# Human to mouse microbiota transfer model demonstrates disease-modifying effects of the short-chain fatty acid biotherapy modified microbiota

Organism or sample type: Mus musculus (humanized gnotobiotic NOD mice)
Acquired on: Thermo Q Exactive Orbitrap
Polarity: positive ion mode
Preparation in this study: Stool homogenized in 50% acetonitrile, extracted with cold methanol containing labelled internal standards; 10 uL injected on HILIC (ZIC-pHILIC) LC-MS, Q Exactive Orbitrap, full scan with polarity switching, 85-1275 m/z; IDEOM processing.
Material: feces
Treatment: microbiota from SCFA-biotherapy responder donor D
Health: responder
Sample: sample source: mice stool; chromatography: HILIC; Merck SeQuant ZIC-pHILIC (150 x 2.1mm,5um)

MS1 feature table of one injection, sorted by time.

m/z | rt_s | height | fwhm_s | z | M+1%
294.0957 | 628 | 1.6e6 | 18 | - | -
512.1860 | 628 | 9.9e5 | 9 | - | -
196.0613 | 629 | 3.7e6 | 19 | - | -
188.1036 | 629 | 2.4e6 | 29 | - | -
221.0926 | 629 | 1.7e6 | 23 | - | -
337.1454 | 629 | 1.6e6 | 15 | - | -
243.6560 | 629 | 1.4e6 | 12 | - | -
286.1123 | 629 | 1.1e6 | 8 | - | -
398.2043 | 630 | 3.6e6 | 19 | - | -
289.1184 | 630 | 1.8e6 | 12 | - | -
344.1460 | 630 | 1.7e6 | 25 | - | -
204.0078 | 630 | 1.6e6 | 15 | - | -
232.0818 | 630 | 1.5e6 | 34 | - | -
171.0772 | 630 | 1.1e6 | 14 | - | -
142.0865 | 630 | 1.1e6 | 12 | - | -
314.1366 | 631 | 2.1e6 | 20 | - | -
343.1442 | 631 | 1.7e6 | 23 | - | -
165.1026 | 631 | 1.6e6 | 15 | - | -
152.0709 | 631 | 1.2e6 | 46 | - | -
215.1392 | 631 | 1.1e6 | 12 | - | -
291.1329 | 631 | 1.1e6 | 10 | - | -
504.1701 | 631 | 1.1e6 | 14 | - | -
219.1343 | 631 | 1.1e6 | 17 | - | -
342.1197 | 631 | 1.0e6 | 7 | - | -
285.1080 | 632 | 4.9e6 | 21 | - | -
430.1516 | 632 | 4.1e6 | 25 | - | -
223.1083 | 632 | 1.7e6 | 24 | - | -
388.1222 | 632 | 1.3e6 | 22 | - | -
209.0921 | 632 | 1.1e6 | 32 | - | -
306.1816 | 632 | 9.8e5 | 4 | - | -
92.1103 | 633 | 2.2e6 | 15 | - | -
204.1629 | 633 | 2.1e6 | 30 | - | -
456.2082 | 633 | 1.8e6 | 11 | - | -
281.1496 | 633 | 1.4e6 | 19 | - | -
371.1809 | 633 | 1.3e6 | 44 | - | -
248.0511 | 634 | 2.6e6 | 28 | - | -
348.1770 | 634 | 2.0e6 | 22 | - | -
322.1405 | 634 | 1.9e6 | 25 | - | -
475.1928 | 634 | 1.7e6 | 15 | - | -
257.0065 | 634 | 1.1e6 | 7 | - | -
132.0919 | 634 | 1.0e6 | 5 | - | -
179.0822 | 634 | 1.0e6 | 22 | - | -
129.0549 | 634 | 1.0e6 | 40 | - | -
304.1761 | 634 | 9.9e5 | 5 | - | -
268.1179 | 634 | 3.3e6 | 34 | - | -
314.1596 | 634 | 3.0e6 | 55 | - | -
203.0559 | 634 | 2.8e6 | 18 | - | -
325.1764 | 634 | 2.3e6 | 19 | - | -
235.1022 | 634 | 2.0e6 | 25 | - | -
420.1610 | 634 | 1.3e6 | 19 | - | -
323.1610 | 634 | 1.0e6 | 11 | - | -
358.1117 | 634 | 9.8e5 | 11 | - | -
326.1451 | 635 | 3.3e6 | 24 | - | -
114.0551 | 635 | 3.1e6 | 37 | - | -
236.1031 | 635 | 2.4e6 | 17 | - | -
142.0502 | 635 | 1.9e6 | 41 | - | -
304.1389 | 635 | 1.4e6 | 26 | - | -
170.0929 | 635 | 1.1e6 | 21 | - | -
449.2323 | 636 | 4.6e6 | 15 | 1 | 25
221.1136 | 636 | 3.3e6 | 30 | - | -
239.1040 | 636 | 3.2e6 | 30 | - | -
251.1031 | 636 | 3.1e6 | 75 | - | -
317.1715 | 636 | 2.0e6 | 22 | - | -
204.1583 | 636 | 1.5e6 | 12 | - | -
383.1820 | 636 | 1.5e6 | 46 | - | -
196.6005 | 636 | 1.4e6 | 8 | - | -
237.1238 | 636 | 1.3e6 | 8 | - | -
464.1746 | 636 | 1.1e6 | 7 | - | -
437.2401 | 637 | 3.0e6 | 13 | - | -
359.1573 | 637 | 2.2e6 | 16 | - | -
243.1345 | 637 | 2.0e6 | 31 | - | -
267.0964 | 637 | 1.6e6 | 24 | - | -
372.0748 | 637 | 1.4e6 | 12 | - | -
204.1673 | 637 | 1.4e6 | 15 | - | -
220.0827 | 637 | 1.3e6 | 35 | - | -
204.0610 | 638 | 3.9e6 | 29 | - | -
142.0695 | 639 | 4.5e6 | 22 | - | -
308.1345 | 639 | 2.7e6 | 30 | - | -
364.1715 | 639 | 1.8e6 | 13 | - | -
356.1470 | 639 | 1.2e6 | 7 | - | -
164.0921 | 640 | 4.4e6 | 21 | - | -
146.0815 | 640 | 3.7e6 | 16 | - | -
206.0664 | 640 | 2.3e6 | 22 | - | -
211.1180 | 640 | 2.0e6 | 15 | - | -
340.1583 | 640 | 1.5e6 | 11 | - | -
266.1136 | 640 | 1.4e6 | 15 | - | -
250.1434 | 640 | 1.3e6 | 20 | - | -
250.0937 | 640 | 9.6e5 | 58 | - | -
433.1220 | 641 | 4.2e6 | 10 | 1 | 26
156.0771 | 641 | 3.2e6 | 17 | - | -
367.1501 | 641 | 2.1e6 | 69 | - | -
218.1134 | 641 | 1.2e6 | 45 | - | -
392.1560 | 641 | 1.2e6 | 6 | - | -
380.1353 | 641 | 9.8e5 | 10 | - | -
331.1000 | 642 | 2.1e6 | 15 | - | -
354.1666 | 642 | 1.3e6 | 20 | - | -
280.0923 | 642 | 1.2e6 | 15 | - | -
204.0483 | 642 | 1.0e6 | 5 | - | -
240.0869 | 643 | 3.6e6 | 46 | - | -
355.2230 | 643 | 2.6e6 | 16 | - | -
